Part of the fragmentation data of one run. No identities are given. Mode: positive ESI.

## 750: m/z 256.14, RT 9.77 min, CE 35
{"peaks": [[238.91, 100]]}

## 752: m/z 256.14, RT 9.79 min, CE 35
{"peaks": [[238.95, 100]]}

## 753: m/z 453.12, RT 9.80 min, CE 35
{"peaks": [[261.16, 25], [307.20, 29], [417.18, 23], [435.08, 100]]}

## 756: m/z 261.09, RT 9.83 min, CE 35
{"peaks": [[115.19, 6], [122.05, 9], [127.99, 15], [130.21, 5], [155.15, 5], [185.09, 100], [197.14, 5], [213.18, 5], [215.14, 7], [220.15, 5], [224.13, 8], [229.09, 6], [243.04, 62], [253.12, 13]]}

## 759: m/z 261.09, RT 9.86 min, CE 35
{"peaks": [[99.14, 6], [139.96, 8], [155.24, 7], [170.99, 26], [185.06, 100], [197.09, 8], [199.23, 19], [215.20, 18], [216.99, 11], [223.38, 8], [225.12, 15], [229.14, 11], [238.55, 7], [243.19, 47]]}

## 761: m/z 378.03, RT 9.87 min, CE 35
{"peaks": [[309.99, 100]]}

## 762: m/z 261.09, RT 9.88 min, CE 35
{"peaks": [[99.05, 11], [114.91, 10], [171.76, 9], [185.12, 99], [195.14, 13], [199.03, 11], [215.02, 25], [216.98, 12], [220.13, 10], [222.63, 20], [229.10, 49], [243.12, 100], [246.21, 10], [251.91, 13]]}

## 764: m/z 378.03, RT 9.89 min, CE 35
{"peaks": [[309.97, 100]]}

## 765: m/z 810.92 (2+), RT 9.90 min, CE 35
{"peaks": [[666.07, 14], [679.87, 37], [680.52, 22], [722.60, 14], [727.69, 6], [736.56, 100], [737.47, 8], [788.10, 19], [793.57, 8], [994.46, 5], [1065.50, 7], [1164.52, 18], [1165.57, 9], [1221.57, 7]]}

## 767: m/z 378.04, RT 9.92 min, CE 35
{"peaks": [[309.96, 100]]}

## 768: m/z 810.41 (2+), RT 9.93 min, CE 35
{"peaks": [[666.07, 21], [679.84, 55], [680.51, 38], [722.61, 23], [727.70, 7], [736.35, 100], [737.00, 76], [788.18, 28], [793.67, 11], [1065.43, 12], [1164.54, 26], [1165.56, 14], [1221.58, 11], [1222.63, 8]]}

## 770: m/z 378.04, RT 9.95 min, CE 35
{"peaks": [[309.97, 100]]}

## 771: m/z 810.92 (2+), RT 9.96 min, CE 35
{"peaks": [[665.93, 10], [666.65, 5], [679.86, 32], [680.50, 21], [722.38, 6], [723.00, 6], [736.57, 100], [737.44, 8], [788.12, 21], [793.60, 8], [1065.50, 8], [1164.53, 17], [1165.58, 8], [1221.57, 7]]}

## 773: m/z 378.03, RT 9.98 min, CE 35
{"peaks": [[309.97, 100]]}

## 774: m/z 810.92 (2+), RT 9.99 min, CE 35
{"peaks": [[666.03, 23], [679.82, 47], [680.50, 42], [722.62, 22], [736.38, 100], [737.01, 81], [787.87, 17], [788.55, 16], [793.22, 12], [994.50, 8], [1065.46, 12], [1164.55, 30], [1165.59, 15], [1221.51, 11]]}

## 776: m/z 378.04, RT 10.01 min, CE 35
{"peaks": [[309.95, 100]]}

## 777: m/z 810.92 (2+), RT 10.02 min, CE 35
{"peaks": [[665.88, 8], [666.60, 7], [679.84, 35], [680.52, 24], [722.63, 13], [727.71, 6], [736.55, 100], [737.45, 10], [788.13, 17], [793.61, 6], [1065.48, 7], [1164.55, 17], [1165.57, 10], [1221.57, 8]]}

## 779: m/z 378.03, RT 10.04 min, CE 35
{"peaks": [[309.96, 100]]}

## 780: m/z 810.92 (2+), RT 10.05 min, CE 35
{"peaks": [[666.12, 14], [679.86, 36], [680.51, 24], [722.72, 15], [727.80, 5], [736.59, 100], [737.46, 9], [788.10, 21], [793.60, 9], [1065.47, 9], [1164.52, 17], [1165.56, 9], [1221.57, 8], [1222.59, 5]]}

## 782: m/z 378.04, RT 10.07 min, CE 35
{"peaks": [[309.98, 100]]}

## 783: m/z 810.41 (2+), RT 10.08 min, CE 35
{"peaks": [[666.06, 12], [679.82, 30], [680.47, 26], [722.61, 13], [727.69, 4], [736.60, 100], [737.46, 9], [788.13, 18], [793.18, 7], [1065.46, 8], [1164.57, 16], [1165.60, 11], [1221.58, 7], [1222.53, 5]]}

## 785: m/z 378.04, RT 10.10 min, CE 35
{"peaks": [[309.97, 100]]}

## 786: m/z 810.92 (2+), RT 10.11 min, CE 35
{"peaks": [[665.85, 9], [666.49, 7], [679.82, 30], [680.46, 31], [722.41, 10], [723.03, 7], [736.59, 100], [737.46, 8], [788.12, 18], [793.18, 8], [1065.49, 8], [1164.49, 19], [1165.54, 10], [1221.56, 7]]}

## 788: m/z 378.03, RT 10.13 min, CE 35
{"peaks": [[309.98, 100]]}

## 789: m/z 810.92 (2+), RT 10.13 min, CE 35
{"peaks": [[666.08, 11], [680.04, 57], [722.41, 10], [723.18, 6], [736.55, 100], [737.49, 9], [787.92, 9], [788.52, 9], [793.54, 8], [1065.47, 7], [1164.53, 17], [1165.57, 10], [1221.61, 8], [1222.56, 5]]}

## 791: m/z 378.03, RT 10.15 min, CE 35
{"peaks": [[310.01, 100]]}

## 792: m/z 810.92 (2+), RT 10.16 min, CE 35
{"peaks": [[666.06, 13], [680.05, 53], [722.61, 14], [727.75, 6], [736.57, 100], [737.45, 6], [787.89, 10], [788.62, 9], [793.13, 7], [1065.50, 7], [1164.52, 17], [1165.56, 10], [1221.52, 7], [1222.60, 4]]}

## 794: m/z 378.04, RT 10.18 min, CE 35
{"peaks": [[309.94, 100]]}

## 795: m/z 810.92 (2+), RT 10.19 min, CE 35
{"peaks": [[666.11, 14], [679.82, 31], [680.46, 27], [722.44, 10], [723.09, 6], [736.57, 100], [737.48, 8], [787.93, 12], [788.59, 7], [793.53, 5], [1065.52, 8], [1164.49, 17], [1165.56, 9], [1221.63, 8]]}

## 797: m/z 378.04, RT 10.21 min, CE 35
{"peaks": [[310.00, 100]]}

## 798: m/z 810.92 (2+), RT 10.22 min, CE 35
{"peaks": [[666.17, 16], [679.81, 30], [680.44, 25], [722.63, 13], [736.57, 100], [737.45, 7], [788.19, 20], [792.86, 4], [793.47, 5], [1065.49, 8], [1164.53, 18], [1165.55, 9], [1221.58, 8], [1222.59, 4]]}

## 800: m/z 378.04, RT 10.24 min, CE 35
{"peaks": [[309.97, 100]]}

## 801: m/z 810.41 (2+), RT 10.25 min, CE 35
{"peaks": [[666.03, 13], [680.06, 50], [681.03, 5], [722.37, 8], [722.99, 8], [727.70, 5], [736.59, 100], [737.45, 8], [788.12, 20], [793.19, 8], [1065.49, 8], [1164.52, 18], [1165.53, 9], [1221.56, 7]]}

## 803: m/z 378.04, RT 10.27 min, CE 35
{"peaks": [[309.96, 100]]}

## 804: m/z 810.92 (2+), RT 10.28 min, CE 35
{"peaks": [[665.84, 9], [666.57, 7], [679.83, 28], [680.50, 28], [722.35, 8], [723.15, 8], [736.56, 100], [737.41, 10], [788.12, 18], [793.64, 9], [1065.42, 7], [1164.49, 18], [1165.52, 10], [1221.56, 7]]}

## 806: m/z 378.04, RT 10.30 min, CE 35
{"peaks": [[309.98, 100]]}

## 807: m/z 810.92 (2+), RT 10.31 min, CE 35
{"peaks": [[666.07, 15], [680.04, 57], [681.04, 5], [722.62, 13], [727.67, 5], [736.59, 100], [737.44, 8], [787.92, 10], [788.56, 10], [793.21, 6], [1065.50, 8], [1164.49, 19], [1165.57, 10], [1221.59, 8]]}

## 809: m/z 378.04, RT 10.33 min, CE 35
{"peaks": [[309.96, 100]]}

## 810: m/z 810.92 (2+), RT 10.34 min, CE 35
{"peaks": [[666.08, 14], [680.08, 50], [722.45, 10], [723.06, 6], [728.04, 4], [736.58, 100], [737.47, 8], [787.91, 10], [788.62, 10], [793.19, 6], [1065.49, 8], [1164.53, 18], [1165.57, 10], [1221.60, 7]]}

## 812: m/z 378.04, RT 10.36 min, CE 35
{"peaks": [[309.98, 100]]}

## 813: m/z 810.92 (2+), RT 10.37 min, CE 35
{"peaks": [[665.87, 8], [666.50, 6], [679.86, 32], [680.52, 22], [722.63, 13], [736.58, 100], [737.47, 9], [788.10, 16], [793.25, 7], [1065.48, 7], [1164.51, 16], [1165.55, 9], [1221.57, 8], [1222.59, 5]]}

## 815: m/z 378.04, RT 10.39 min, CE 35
{"peaks": [[309.94, 100]]}

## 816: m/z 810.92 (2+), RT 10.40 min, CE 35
{"peaks": [[665.84, 16], [666.51, 12], [679.82, 53], [680.51, 39], [722.59, 24], [736.38, 100], [737.02, 73], [788.10, 27], [793.11, 11], [1065.48, 13], [1164.54, 31], [1165.58, 16], [1221.57, 13], [1222.55, 8]]}

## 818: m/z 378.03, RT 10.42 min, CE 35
{"peaks": [[309.94, 100]]}

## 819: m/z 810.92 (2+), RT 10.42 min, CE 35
{"peaks": [[665.87, 14], [666.53, 10], [680.07, 86], [722.69, 27], [736.37, 100], [737.01, 75], [787.86, 16], [788.47, 21], [793.17, 13], [801.65, 8], [1065.51, 13], [1164.52, 30], [1165.59, 15], [1221.57, 11]]}

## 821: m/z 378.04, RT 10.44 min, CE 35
{"peaks": [[309.98, 100]]}

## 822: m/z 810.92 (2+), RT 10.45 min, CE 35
{"peaks": [[665.90, 15], [666.52, 11], [679.82, 53], [680.47, 47], [722.59, 24], [727.64, 9], [736.34, 100], [736.95, 98], [788.13, 31], [793.60, 15], [1065.48, 14], [1164.53, 31], [1165.57, 18], [1221.60, 13]]}

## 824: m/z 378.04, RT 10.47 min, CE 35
{"peaks": [[309.96, 100]]}

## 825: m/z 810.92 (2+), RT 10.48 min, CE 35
{"peaks": [[665.88, 9], [666.59, 7], [679.85, 36], [680.50, 22], [722.40, 10], [723.02, 7], [736.56, 100], [737.41, 8], [788.10, 16], [793.18, 7], [1065.45, 7], [1164.54, 17], [1165.56, 10], [1221.52, 8]]}

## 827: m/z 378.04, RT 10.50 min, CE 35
{"peaks": [[309.96, 100]]}

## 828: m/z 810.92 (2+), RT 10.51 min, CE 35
{"peaks": [[666.06, 23], [679.86, 55], [680.46, 34], [722.47, 14], [723.09, 10], [727.76, 8], [736.34, 100], [737.00, 68], [788.10, 28], [793.16, 10], [1065.47, 13], [1164.57, 28], [1165.57, 15], [1221.55, 12]]}

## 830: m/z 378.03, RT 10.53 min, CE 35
{"peaks": [[309.96, 100]]}

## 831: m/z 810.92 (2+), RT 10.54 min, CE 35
{"peaks": [[666.22, 13], [680.05, 50], [680.89, 5], [722.58, 11], [727.73, 5], [736.58, 100], [737.43, 7], [787.91, 10], [788.53, 10], [793.19, 8], [1065.44, 8], [1164.53, 17], [1165.55, 10], [1221.56, 7]]}

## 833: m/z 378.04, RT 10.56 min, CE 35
{"peaks": [[309.97, 100]]}

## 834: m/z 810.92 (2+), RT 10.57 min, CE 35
{"peaks": [[666.08, 14], [680.03, 54], [681.07, 5], [722.69, 16], [736.58, 100], [737.47, 7], [787.90, 10], [788.53, 11], [793.22, 8], [994.48, 4], [1065.46, 8], [1164.53, 16], [1165.50, 10], [1221.59, 8]]}

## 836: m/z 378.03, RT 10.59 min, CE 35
{"peaks": [[309.97, 100]]}

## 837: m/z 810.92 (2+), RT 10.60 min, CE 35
{"peaks": [[666.09, 22], [679.83, 52], [680.48, 35], [722.63, 22], [736.37, 100], [736.99, 65], [788.11, 29], [793.20, 13], [994.45, 7], [1065.49, 13], [1164.52, 28], [1165.56, 14], [1221.58, 12], [1222.55, 7]]}

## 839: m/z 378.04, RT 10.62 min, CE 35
{"peaks": [[309.97, 100]]}

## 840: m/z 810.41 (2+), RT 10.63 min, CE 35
{"peaks": [[666.10, 13], [679.83, 29], [680.48, 29], [722.63, 14], [727.72, 5], [736.57, 100], [737.44, 8], [787.90, 10], [788.56, 10], [793.24, 8], [1065.53, 8], [1164.54, 18], [1165.61, 9], [1221.55, 6]]}

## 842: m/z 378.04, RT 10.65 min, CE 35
{"peaks": [[309.97, 100]]}

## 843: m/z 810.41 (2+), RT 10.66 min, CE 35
{"peaks": [[666.09, 14], [679.83, 27], [680.49, 24], [722.37, 7], [723.03, 7], [727.68, 6], [736.57, 100], [737.44, 7], [788.09, 15], [793.30, 7], [1065.51, 7], [1164.54, 17], [1165.56, 9], [1221.55, 7]]}

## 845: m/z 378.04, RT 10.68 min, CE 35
{"peaks": [[309.98, 100]]}

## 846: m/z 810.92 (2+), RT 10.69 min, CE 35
{"peaks": [[666.08, 15], [679.81, 32], [680.51, 27], [722.60, 13], [727.69, 5], [736.58, 100], [737.45, 8], [787.91, 12], [788.54, 9], [793.21, 10], [1065.46, 7], [1164.53, 18], [1165.56, 9], [1221.53, 7]]}

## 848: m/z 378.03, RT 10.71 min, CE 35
{"peaks": [[309.97, 100]]}

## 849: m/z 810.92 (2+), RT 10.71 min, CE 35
{"peaks": [[666.04, 14], [679.88, 34], [680.49, 24], [722.64, 15], [736.59, 100], [737.45, 8], [788.12, 17], [793.60, 8], [1065.51, 8], [1066.50, 4], [1164.51, 18], [1165.54, 8], [1221.57, 7], [1222.63, 5]]}

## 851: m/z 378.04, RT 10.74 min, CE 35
{"peaks": [[309.98, 100]]}

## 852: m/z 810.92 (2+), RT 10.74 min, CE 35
{"peaks": [[666.04, 20], [679.82, 47], [680.47, 43], [722.65, 23], [727.69, 8], [736.37, 100], [737.00, 76], [788.09, 30], [793.60, 14], [1065.48, 13], [1066.50, 7], [1164.55, 26], [1165.54, 16], [1221.60, 10]]}

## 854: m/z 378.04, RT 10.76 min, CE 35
{"peaks": [[309.95, 100]]}

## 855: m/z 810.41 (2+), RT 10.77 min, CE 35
{"peaks": [[666.06, 14], [679.88, 33], [680.52, 23], [722.41, 8], [723.13, 8], [736.58, 100], [737.49, 7], [788.08, 19], [793.18, 8], [994.44, 5], [1065.50, 7], [1164.50, 16], [1165.55, 9], [1221.56, 7]]}

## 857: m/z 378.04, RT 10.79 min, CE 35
{"peaks": [[309.97, 100]]}

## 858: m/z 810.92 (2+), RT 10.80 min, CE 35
{"peaks": [[666.09, 14], [680.15, 58], [722.59, 15], [727.66, 6], [736.57, 100], [737.44, 7], [787.86, 11], [788.55, 11], [793.26, 9], [1065.48, 8], [1164.50, 18], [1165.55, 11], [1221.57, 7], [1222.57, 5]]}

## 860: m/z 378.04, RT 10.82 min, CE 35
{"peaks": [[309.98, 100]]}

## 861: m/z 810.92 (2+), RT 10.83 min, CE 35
{"peaks": [[666.03, 14], [680.06, 49], [722.64, 12], [736.59, 100], [737.46, 8], [788.08, 18], [793.66, 7], [801.74, 4], [994.40, 4], [1065.45, 9], [1066.48, 5], [1164.55, 18], [1165.57, 8], [1221.51, 9]]}

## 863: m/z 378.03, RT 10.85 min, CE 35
{"peaks": [[309.95, 100]]}

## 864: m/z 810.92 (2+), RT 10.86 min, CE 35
{"peaks": [[666.05, 13], [680.04, 51], [722.37, 8], [723.02, 6], [727.77, 5], [736.57, 100], [737.46, 8], [788.11, 17], [793.19, 7], [1065.51, 8], [1164.48, 17], [1165.52, 10], [1221.58, 7], [1222.64, 4]]}

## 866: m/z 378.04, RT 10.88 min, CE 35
{"peaks": [[309.96, 100]]}

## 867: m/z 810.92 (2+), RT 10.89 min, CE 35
{"peaks": [[666.10, 23], [679.82, 44], [680.44, 42], [722.39, 16], [723.02, 11], [736.37, 100], [736.98, 68], [787.90, 16], [788.56, 14], [793.18, 13], [1065.46, 12], [1164.56, 26], [1165.55, 14], [1221.54, 11]]}

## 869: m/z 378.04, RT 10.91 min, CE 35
{"peaks": [[310.01, 100]]}

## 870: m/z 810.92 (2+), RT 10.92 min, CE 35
{"peaks": [[666.10, 15], [680.07, 51], [722.64, 15], [728.07, 4], [736.57, 100], [737.47, 7], [787.82, 10], [788.47, 10], [793.47, 6], [994.46, 4], [1065.46, 7], [1164.53, 17], [1165.55, 9], [1221.61, 7]]}

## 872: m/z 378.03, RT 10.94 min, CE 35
{"peaks": [[309.97, 100]]}

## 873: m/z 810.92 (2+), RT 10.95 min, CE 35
{"peaks": [[666.07, 14], [679.83, 32], [680.52, 20], [722.69, 13], [727.75, 5], [736.61, 100], [737.47, 8], [788.15, 16], [793.20, 8], [994.49, 4], [1065.48, 7], [1164.49, 17], [1165.56, 9], [1221.54, 7]]}

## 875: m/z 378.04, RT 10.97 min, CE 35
{"peaks": [[310.01, 100]]}

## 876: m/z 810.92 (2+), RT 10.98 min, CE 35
{"peaks": [[666.04, 14], [680.07, 52], [722.39, 10], [723.03, 7], [736.57, 100], [737.46, 8], [787.90, 11], [788.60, 8], [793.15, 9], [1065.47, 7], [1164.53, 16], [1165.55, 9], [1221.57, 8], [1222.60, 4]]}

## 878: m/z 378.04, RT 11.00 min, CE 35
{"peaks": [[309.96, 100]]}

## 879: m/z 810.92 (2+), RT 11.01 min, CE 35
{"peaks": [[666.04, 21], [680.05, 80], [680.88, 9], [722.39, 14], [723.15, 11], [736.37, 100], [737.02, 78], [788.08, 28], [793.15, 12], [994.48, 8], [1065.48, 14], [1164.52, 30], [1165.57, 16], [1221.53, 13]]}

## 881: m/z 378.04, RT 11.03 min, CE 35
{"peaks": [[310.00, 100]]}

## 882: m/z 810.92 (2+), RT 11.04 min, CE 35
{"peaks": [[665.90, 16], [666.57, 9], [680.07, 84], [722.39, 12], [723.10, 12], [736.37, 100], [736.99, 68], [787.88, 18], [788.53, 15], [793.24, 10], [1065.45, 13], [1164.49, 28], [1165.54, 15], [1221.57, 12]]}

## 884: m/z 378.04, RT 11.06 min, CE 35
{"peaks": [[309.99, 100]]}

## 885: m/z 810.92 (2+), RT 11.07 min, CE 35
{"peaks": [[666.07, 15], [679.86, 36], [680.50, 26], [722.38, 9], [723.05, 7], [727.67, 5], [736.57, 100], [737.42, 8], [788.08, 18], [793.19, 7], [1065.45, 9], [1164.51, 19], [1165.58, 10], [1221.56, 8]]}

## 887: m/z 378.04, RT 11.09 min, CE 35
{"peaks": [[309.98, 100]]}

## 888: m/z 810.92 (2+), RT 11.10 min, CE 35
{"peaks": [[666.04, 25], [680.05, 95], [722.37, 15], [723.17, 12], [727.75, 10], [736.38, 100], [737.03, 90], [788.10, 34], [793.68, 11], [1065.50, 14], [1164.53, 28], [1165.51, 17], [1221.58, 14], [1222.63, 9]]}

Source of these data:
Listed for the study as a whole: Glycyrrhiza glabra, Glycyrrhiza pallidiflora, Glycyrrhiza uralensis
Mass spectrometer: LTQ-FT (Thermo Fisher Scientific)
Sample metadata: isolate: KDRI2022_SE34_GP0001; organism: Glycyrrhiza pallidiflora; tissue: leaf
Study: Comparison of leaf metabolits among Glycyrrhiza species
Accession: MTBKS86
